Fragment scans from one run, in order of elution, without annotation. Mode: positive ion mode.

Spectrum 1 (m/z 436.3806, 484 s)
107.067:3 133.084:17 141.161:3 177.110:9 195.121:38 196.122:4 313.310:5 375.346:2 419.371:100 420.374:26 421.374:4

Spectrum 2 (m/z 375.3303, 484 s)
89.058:5 97.101:6 107.070:3 111.115:8 113.141:3 127.145:3 133.085:30 135.097:3 151.095:100 152.098:5 153.166:3 155.176:4 169.199:3 198.997:3 206.123:3 225.265:3 226.253:3 338.106:3

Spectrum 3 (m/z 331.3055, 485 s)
105.032:29 107.068:95 108.072:8 121.102:8 125.076:8 127.146:9 149.058:100 149.091:7 150.065:11 151.059:7 155.176:14 183.210:13 209.119:8 231.054:7 246.886:8 289.153:7 306.993:9 313.060:7

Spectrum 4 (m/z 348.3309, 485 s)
88.972:4 107.069:100 108.071:12 113.131:4 121.086:4 127.150:4 151.094:5 155.178:7 156.182:5 165.158:6 169.186:4 225.253:18 227.142:5 227.202:5 270.296:5 295.195:5 331.317:81 332.320:14

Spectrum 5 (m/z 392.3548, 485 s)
89.056:4 111.119:12 113.129:8 133.085:16 149.023:5 151.094:100 155.180:5 169.194:5 170.191:5 247.199:5 251.046:8 310.276:5 353.297:10 354.313:5 370.219:6 375.345:72 376.343:23 377.347:10

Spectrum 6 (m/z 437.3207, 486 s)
133.084:24 147.110:42 159.114:72 173.130:35 185.117:30 189.129:24 195.120:59 196.023:26 199.142:27 215.143:36 217.158:26 225.252:31 257.189:29 289.201:31 307.244:25 419.374:100 420.359:32 435.316:36

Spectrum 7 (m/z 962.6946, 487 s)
115.110:32 173.152:100 174.153:24 175.136:23 231.193:25 249.197:12 289.237:13 445.331:10 488.407:10 493.343:18 506.345:15 519.349:12 534.422:11 623.333:21 945.720:13 946.725:17 960.651:15 960.716:19

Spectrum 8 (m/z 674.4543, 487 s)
125.092:13 157.084:12 213.108:33 227.127:63 337.101:23 365.135:44 383.205:87 384.208:24 401.214:100 402.221:19 469.347:30 470.357:18 483.363:49 484.374:10 485.381:12 639.442:57 640.445:22 641.453:11

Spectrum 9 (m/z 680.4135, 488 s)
107.079:7 143.087:4 191.130:5 227.126:4 239.170:4 241.141:4 244.089:4 256.194:4 261.106:6 337.103:63 338.107:11 339.112:6 365.134:100 366.135:36 367.161:7 677.429:7 677.602:4 678.463:8

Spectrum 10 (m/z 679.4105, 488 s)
111.118:5 142.121:6 225.169:5 229.145:7 239.108:5 263.221:6 279.250:7 283.266:7 329.225:5 337.104:61 338.110:13 365.134:100 366.137:53 367.138:9 518.842:5 623.488:5 663.440:5 677.435:8

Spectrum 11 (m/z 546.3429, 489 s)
177.091:6 207.101:6 221.139:6 261.109:6 262.122:6 265.140:6 309.278:8 331.135:6 407.329:8 449.383:100 450.385:36 466.409:37 467.353:14 468.350:7 509.384:8 543.408:10 543.448:8 544.402:8

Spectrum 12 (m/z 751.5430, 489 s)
115.107:35 117.089:64 173.151:100 175.134:51 185.115:47 365.136:62 409.345:35 603.422:35 665.504:38 699.603:36 743.562:77 744.074:35 745.526:37 747.513:99 748.528:35 749.407:43 749.461:47 749.543:63

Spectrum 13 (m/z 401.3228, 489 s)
105.032:17 105.073:17 107.085:19 133.099:19 155.081:20 163.151:17 187.153:19 197.134:17 231.169:17 291.266:100 292.265:30 355.343:19 365.314:24 383.327:49 384.329:31 399.253:18 399.308:33 399.357:19

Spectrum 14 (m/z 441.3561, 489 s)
92.060:25 93.068:34 99.946:26 105.071:26 119.083:39 121.064:44 121.101:36 124.086:30 135.079:54 145.101:26 147.112:41 149.094:100 185.115:29 224.165:26 259.249:29 261.194:31 407.371:37 439.381:32

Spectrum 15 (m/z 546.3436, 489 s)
107.960:6 165.092:7 181.029:6 187.155:7 210.128:7 381.229:7 407.332:9 449.383:100 450.386:32 451.387:13 452.394:6 466.409:41 467.348:9 467.411:13 468.348:7 468.457:6 543.425:14 544.431:13

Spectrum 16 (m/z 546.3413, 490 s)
134.086:5 139.143:6 141.113:5 177.108:9 177.168:6 221.177:6 235.122:5 263.191:7 337.103:6 444.786:7 449.381:100 450.384:28 451.383:10 466.406:52 467.412:24 509.344:5 511.423:6 533.485:5

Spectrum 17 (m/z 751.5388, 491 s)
115.112:22 116.116:15 117.090:26 173.151:44 175.133:15 231.192:19 269.249:16 305.220:16 337.105:42 371.238:19 381.373:17 505.349:18 688.509:16 735.521:20 743.074:16 747.463:17 749.412:36 749.479:100

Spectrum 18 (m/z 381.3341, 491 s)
91.052:31 117.069:41 119.084:32 125.130:41 131.083:33 133.100:40 134.104:39 145.100:100 147.113:37 159.113:32 160.119:35 173.131:52 199.146:45 255.212:58 267.268:30 275.274:41 283.236:32 379.311:30

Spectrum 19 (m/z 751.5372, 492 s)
115.070:12 115.112:19 173.150:24 174.156:8 231.192:11 232.197:11 233.173:9 239.166:9 327.754:9 337.102:14 365.134:25 407.316:10 505.349:10 513.336:9 565.419:10 743.547:11 749.412:15 749.484:100

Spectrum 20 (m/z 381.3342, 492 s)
95.111:34 109.099:79 110.108:34 133.096:100 143.084:38 144.097:36 145.101:73 159.115:56 173.129:49 195.117:34 199.146:57 241.193:74 247.240:52 255.207:40 257.226:35 288.272:35 298.247:36 320.068:38

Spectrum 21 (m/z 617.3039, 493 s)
141.162:33 142.936:72 195.058:42 213.104:30 239.089:49 265.102:36 269.120:34 338.110:55 344.265:30 409.344:33 428.345:31 497.383:61 498.381:64 499.382:36 513.375:61 538.461:41 614.495:36 615.437:100

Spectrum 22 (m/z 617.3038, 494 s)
142.936:50 151.033:15 193.042:14 195.057:19 239.082:48 243.119:18 265.099:13 281.248:17 283.108:14 287.146:14 317.233:14 427.338:14 493.348:14 497.376:100 498.378:23 513.371:30 538.467:22 615.447:14

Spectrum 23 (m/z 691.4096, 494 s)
117.092:20 123.076:45 171.100:19 209.077:100 227.126:24 228.129:51 251.040:18 309.276:38 397.219:76 415.231:34 416.230:22 482.344:24 483.365:18 607.487:29 653.461:34 654.469:36 671.465:21 689.457:39

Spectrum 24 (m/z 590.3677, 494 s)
121.068:5 133.087:14 243.127:6 269.208:5 275.165:7 283.176:9 283.261:7 333.159:5 365.128:5 391.314:5 493.409:76 494.412:23 495.399:8 510.433:100 511.434:20 512.450:13 515.384:9 587.398:11

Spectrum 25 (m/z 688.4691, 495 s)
107.084:8 109.098:8 125.094:23 171.101:14 227.126:77 228.130:17 397.220:100 398.222:20 399.225:10 415.231:95 416.234:29 483.365:52 484.367:32 653.458:77 654.461:32 655.462:10 671.466:14 672.461:8

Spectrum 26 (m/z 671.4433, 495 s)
97.100:15 107.084:13 125.094:26 171.101:13 189.110:18 227.125:98 228.127:13 313.275:11 397.219:100 398.223:23 415.230:99 416.232:27 483.365:85 484.366:34 653.460:90 654.458:45 655.471:13 669.492:8

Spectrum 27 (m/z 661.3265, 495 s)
142.935:21 151.032:18 195.059:21 239.086:36 265.102:30 283.108:15 287.143:31 298.178:14 309.127:16 309.273:16 337.100:24 469.343:19 497.380:23 541.405:100 542.403:37 543.411:14 557.395:28 558.380:14

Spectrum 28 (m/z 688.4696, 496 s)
125.094:16 171.101:8 227.125:100 228.131:13 245.135:9 397.219:51 398.223:14 399.224:9 415.229:83 416.233:15 483.364:66 484.368:19 485.374:13 653.458:48 654.463:31 655.465:12 671.471:11 672.479:8

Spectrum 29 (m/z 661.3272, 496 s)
142.936:22 193.053:18 243.114:16 254.196:15 264.234:15 265.099:39 285.127:15 309.278:20 353.874:18 361.265:20 363.202:15 365.133:47 541.407:100 542.408:47 557.405:16 582.412:22 658.590:16 659.401:16

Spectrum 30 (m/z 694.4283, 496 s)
112.086:45 125.093:49 153.092:45 171.133:67 189.112:47 197.149:47 227.129:75 269.102:49 270.701:47 287.122:53 321.232:51 382.188:47 509.372:63 559.425:47 677.469:51 679.481:67 691.442:100 691.493:55

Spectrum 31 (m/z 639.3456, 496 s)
108.084:7 195.114:7 212.129:7 227.199:7 291.219:7 325.200:10 337.098:9 365.289:7 502.818:7 537.432:7 539.438:8 559.416:100 560.419:60 561.428:11 562.423:7 619.210:7 637.406:8 637.436:7

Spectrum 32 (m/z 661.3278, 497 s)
142.936:24 195.058:27 239.086:57 243.122:45 265.099:37 309.129:23 317.237:23 365.132:60 406.294:27 481.349:25 497.375:41 541.403:100 542.408:66 543.414:27 581.392:26 582.403:25 623.441:26 624.444:23

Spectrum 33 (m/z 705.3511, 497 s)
112.048:4 142.938:5 163.073:5 239.084:4 239.169:5 261.108:5 283.105:6 309.288:4 343.156:6 344.157:8 365.134:100 366.137:17 367.135:5 541.416:4 585.429:19 586.434:10 604.439:5 703.430:5

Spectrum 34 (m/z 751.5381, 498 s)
115.110:8 117.087:9 173.151:21 175.131:8 261.108:10 311.289:7 337.099:8 365.131:23 366.133:7 436.015:8 441.274:8 453.359:7 593.353:7 595.874:9 743.043:10 748.418:8 749.407:100 749.493:8

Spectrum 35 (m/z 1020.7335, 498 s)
117.088:35 119.049:22 131.092:22 173.151:100 231.192:48 247.183:24 249.197:27 291.214:29 299.143:26 349.255:25 439.355:32 463.381:24 467.372:23 517.284:24 551.394:43 557.719:25 708.326:23 1003.728:38

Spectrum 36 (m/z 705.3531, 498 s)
105.030:8 151.032:8 163.074:9 237.066:7 239.085:14 243.119:7 309.128:7 313.274:7 365.133:100 366.135:28 537.367:7 585.431:80 586.439:16 587.436:13 604.446:16 605.447:9 625.426:8 625.493:7

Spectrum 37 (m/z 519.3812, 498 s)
115.109:11 173.150:25 214.152:12 231.195:17 243.172:15 270.214:11 272.190:15 273.196:16 298.739:17 347.281:12 365.281:12 510.890:100 511.395:67 511.890:30 513.360:23 513.867:18 514.381:17 517.349:16

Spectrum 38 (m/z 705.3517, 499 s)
163.074:5 237.069:7 239.085:11 243.118:9 287.150:6 365.134:100 366.137:12 367.140:7 405.290:5 406.301:6 541.400:6 585.431:56 586.435:20 587.436:5 602.435:9 604.444:10 605.439:9 625.486:6

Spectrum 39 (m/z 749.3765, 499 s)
115.108:17 173.151:37 231.194:14 265.102:16 269.719:19 290.714:10 309.272:14 337.099:12 585.438:10 629.456:100 630.464:31 645.447:15 647.474:11 648.471:30 649.469:11 746.564:10 746.658:12 747.482:10

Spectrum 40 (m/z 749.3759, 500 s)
107.966:13 173.152:41 214.150:24 231.196:26 233.169:20 269.715:24 289.239:13 309.281:25 327.760:14 347.284:13 356.790:15 629.460:100 630.457:47 647.471:19 648.469:26 649.473:17 743.549:19 747.520:19

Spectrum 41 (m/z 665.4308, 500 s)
125.092:44 142.940:28 197.124:26 210.113:28 227.126:44 227.199:26 261.103:30 337.098:46 365.136:89 366.134:30 369.231:32 387.233:32 582.475:47 600.431:34 626.481:43 627.487:30 628.034:28 663.489:100

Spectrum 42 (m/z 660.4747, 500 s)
97.101:17 227.125:40 245.137:15 313.273:26 314.274:19 369.223:63 370.235:17 371.229:14 387.234:92 388.240:39 455.369:49 483.366:43 484.368:33 523.396:18 625.468:100 626.465:57 643.484:14 644.480:18

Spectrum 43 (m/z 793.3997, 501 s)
141.113:17 163.076:17 163.148:17 277.221:19 307.273:23 337.103:20 365.140:18 377.238:21 393.232:19 449.325:23 585.433:18 673.483:100 674.489:53 691.479:20 692.502:53 693.507:43 791.535:26 791.678:23

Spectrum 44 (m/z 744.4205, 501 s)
115.106:14 116.059:8 153.085:7 173.154:17 175.135:8 185.134:7 231.196:9 337.103:10 397.379:10 424.319:8 601.412:7 629.459:8 643.510:8 647.468:100 648.471:39 649.470:19 663.431:8 742.593:9

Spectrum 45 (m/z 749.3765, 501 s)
115.112:18 173.152:31 175.130:13 232.193:13 233.178:14 241.193:15 269.718:20 298.735:21 309.277:17 337.104:19 629.460:100 630.460:37 631.450:15 647.465:14 648.470:16 743.567:15 746.643:21 747.566:14

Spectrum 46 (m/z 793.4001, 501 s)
120.088:15 149.097:15 151.150:15 187.073:15 195.056:15 311.213:16 337.104:20 339.288:16 600.440:17 673.490:100 674.487:87 689.484:21 691.509:17 692.496:60 693.519:35 694.494:23 790.670:18 791.676:25

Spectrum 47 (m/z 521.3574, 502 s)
115.109:56 117.088:39 136.074:39 153.090:32 173.154:100 195.139:35 211.198:36 214.150:38 227.206:35 231.196:50 272.205:36 273.187:36 289.241:58 329.123:38 342.302:58 349.233:39 438.349:35 483.356:55

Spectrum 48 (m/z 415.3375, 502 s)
95.084:86 107.047:86 119.082:84 125.094:48 130.999:57 133.098:48 138.097:48 139.077:50 155.084:100 157.126:48 161.131:48 169.075:50 173.093:52 178.170:50 249.097:55 271.156:48 397.339:61 398.350:75

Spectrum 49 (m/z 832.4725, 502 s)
105.032:6 131.085:6 235.127:8 309.280:7 359.213:6 392.215:6 415.354:9 491.371:6 717.498:7 731.588:8 732.572:11 735.519:100 736.524:40 737.538:10 738.526:7 750.578:6 828.634:8 829.547:6

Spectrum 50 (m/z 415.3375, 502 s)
109.070:56 115.053:50 120.088:48 133.100:87 145.099:52 157.093:46 159.116:46 172.118:54 185.131:100 202.127:46 239.120:48 252.185:46 273.266:48 283.241:52 395.371:75 397.347:77 399.351:56 413.357:50

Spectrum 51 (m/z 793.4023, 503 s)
174.154:23 239.096:50 296.201:25 337.098:35 338.102:33 365.138:44 449.327:26 451.330:29 479.342:33 673.484:100 674.495:69 675.495:30 691.490:26 692.501:48 693.495:27 790.485:28 790.670:29 791.664:31

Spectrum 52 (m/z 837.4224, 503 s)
149.024:33 227.140:29 239.123:28 309.276:51 338.121:29 354.248:33 391.283:31 419.235:33 585.333:32 717.514:100 718.506:62 719.506:36 735.534:35 736.529:58 737.521:82 738.551:44 834.605:33 835.504:33

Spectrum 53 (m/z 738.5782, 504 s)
145.121:100 146.126:8 173.154:9 175.129:7 217.176:27 233.172:8 289.233:14 290.237:8 291.240:8 337.103:7 365.132:6 433.353:10 434.359:8 505.402:8 642.517:14 643.498:6 721.583:15 735.509:6

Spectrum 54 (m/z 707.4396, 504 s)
105.038:4 140.113:3 164.079:3 175.131:3 225.116:4 269.141:3 297.273:3 365.136:100 366.135:26 367.136:10 471.349:4 484.387:4 518.498:4 663.420:4 704.531:4 704.629:4 705.373:6 705.465:5

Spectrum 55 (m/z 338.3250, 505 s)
93.068:40 109.099:28 111.113:28 127.145:31 142.119:28 149.130:50 153.124:46 162.910:29 163.146:40 170.156:29 212.201:67 226.209:44 233.222:42 240.230:43 254.244:41 296.286:44 303.298:100 321.314:60

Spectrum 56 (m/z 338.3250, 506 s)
95.083:22 101.082:23 109.099:26 121.102:29 123.117:24 128.107:23 149.130:52 153.124:22 163.143:23 205.123:26 208.213:23 212.205:24 221.234:27 248.238:24 303.300:53 320.089:33 321.271:30 321.312:100

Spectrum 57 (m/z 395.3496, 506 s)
91.052:44 105.068:42 107.087:38 117.067:47 128.060:31 131.083:73 133.100:61 145.100:57 159.116:70 173.128:48 177.163:34 227.178:49 235.237:36 241.192:73 255.208:32 287.265:34 289.289:34 393.297:100

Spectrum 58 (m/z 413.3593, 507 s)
117.067:23 119.083:31 145.099:31 146.101:17 157.097:13 159.115:31 160.122:13 161.127:18 173.129:13 177.125:15 191.141:15 213.160:17 233.225:14 301.136:17 353.317:15 395.366:100 396.371:50 411.359:60

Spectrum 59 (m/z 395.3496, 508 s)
105.069:25 111.116:29 119.083:32 131.086:35 133.099:49 135.115:32 145.099:70 147.114:35 159.115:100 160.118:21 161.131:34 173.129:35 199.145:26 213.161:25 241.193:31 247.241:22 275.271:49 393.294:46

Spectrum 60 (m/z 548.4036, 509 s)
115.113:21 117.088:15 142.118:11 173.153:24 175.131:20 214.150:12 231.195:14 233.171:11 243.172:16 269.716:17 295.226:19 337.102:19 539.913:100 540.412:94 540.915:19 541.420:15 542.388:21 542.893:18

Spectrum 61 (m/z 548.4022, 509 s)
115.110:12 117.090:10 173.151:22 175.134:7 231.193:9 233.178:11 243.179:9 263.157:13 269.719:10 328.264:10 337.104:11 347.272:11 356.782:7 539.912:100 540.413:46 540.915:29 542.383:13 542.893:11

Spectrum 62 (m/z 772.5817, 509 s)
89.056:46 179.086:45 239.163:46 262.202:48 299.233:46 337.100:64 341.334:48 342.941:45 365.132:75 433.313:64 499.266:46 554.358:46 558.386:45 610.646:46 755.589:66 756.584:100 757.595:52 769.499:75

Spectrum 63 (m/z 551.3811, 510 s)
115.111:25 117.089:18 173.153:54 231.193:27 232.201:19 233.172:28 269.716:16 272.196:19 295.222:36 539.907:93 540.414:96 540.913:42 542.393:22 542.890:48 548.422:100 548.926:87 549.424:63 549.469:18

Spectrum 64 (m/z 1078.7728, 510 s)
115.110:42 116.059:30 117.090:40 157.125:29 173.151:100 231.190:91 290.253:33 307.185:37 307.241:30 337.092:43 347.275:56 365.141:38 553.361:31 589.413:35 945.676:36 1061.785:42 1075.667:40 1075.844:30

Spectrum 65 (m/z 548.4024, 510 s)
115.110:19 157.123:8 173.152:17 191.160:8 214.151:9 231.193:14 233.171:7 241.204:8 269.716:9 298.732:12 327.762:7 337.100:8 539.909:100 540.412:37 540.910:8 541.424:8 542.385:14 542.892:10

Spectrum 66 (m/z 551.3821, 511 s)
173.152:56 185.133:19 231.192:26 233.172:23 241.194:18 269.716:20 295.225:19 298.741:25 301.213:25 539.909:61 540.412:100 540.909:39 542.385:61 542.887:19 543.390:25 548.422:79 548.923:96 549.430:67

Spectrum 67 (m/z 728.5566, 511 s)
95.047:27 133.087:28 175.086:26 209.118:29 217.077:31 247.089:28 249.140:27 252.724:26 313.264:44 337.103:100 365.128:36 402.232:27 459.286:44 522.387:31 693.483:29 711.555:44 712.565:90 713.551:34

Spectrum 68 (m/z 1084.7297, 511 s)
173.156:15 185.114:14 192.063:15 339.105:14 403.237:12 412.657:14 471.269:14 589.283:12 589.405:24 617.430:18 772.356:13 836.732:15 928.762:13 1079.819:39 1080.833:100 1081.831:48 1081.953:16 1082.838:18

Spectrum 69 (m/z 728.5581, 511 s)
117.090:28 133.082:23 135.101:33 177.110:38 227.124:69 249.106:39 337.102:94 338.104:25 453.242:72 483.369:36 521.381:57 667.540:23 691.478:33 692.482:37 711.554:100 712.564:25 726.515:24 726.591:29

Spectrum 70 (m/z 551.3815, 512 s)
115.109:38 117.092:16 173.151:61 175.130:16 231.194:24 233.174:20 243.175:15 272.191:26 539.911:100 540.413:63 540.919:54 541.406:31 542.388:39 542.891:34 543.391:17 548.424:71 548.928:79 549.433:36

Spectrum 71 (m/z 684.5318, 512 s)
265.164:10 293.208:10 309.285:10 313.264:16 341.334:10 365.130:13 366.144:13 367.143:22 398.191:10 415.250:23 555.848:10 623.507:12 649.464:10 666.629:12 667.529:100 668.531:25 669.553:12 682.547:11

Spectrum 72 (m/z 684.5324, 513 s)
133.084:30 163.074:13 177.111:27 189.093:12 221.132:16 310.187:13 337.109:12 341.339:14 365.129:12 367.139:18 397.235:14 413.246:13 415.261:16 667.535:100 668.536:46 669.542:14 681.456:13 682.565:17

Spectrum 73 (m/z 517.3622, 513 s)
105.030:34 109.061:42 110.068:37 129.056:49 135.117:37 143.010:39 156.113:42 173.074:34 221.157:44 222.163:47 234.116:41 245.155:36 261.144:36 273.166:34 365.128:47 377.187:42 481.391:61 515.362:100

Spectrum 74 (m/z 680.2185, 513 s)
105.068:3 235.131:4 251.121:3 264.273:4 283.260:6 319.228:4 337.102:41 338.107:6 339.109:3 365.132:100 366.137:25 433.744:3 472.414:4 667.533:7 676.600:5 677.474:4 678.451:4 678.609:5

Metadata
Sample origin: Homo sapiens
Instrument: maXis
Study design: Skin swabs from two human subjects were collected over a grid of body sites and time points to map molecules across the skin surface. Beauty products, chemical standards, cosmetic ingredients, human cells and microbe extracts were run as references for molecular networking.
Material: skin swab
Project: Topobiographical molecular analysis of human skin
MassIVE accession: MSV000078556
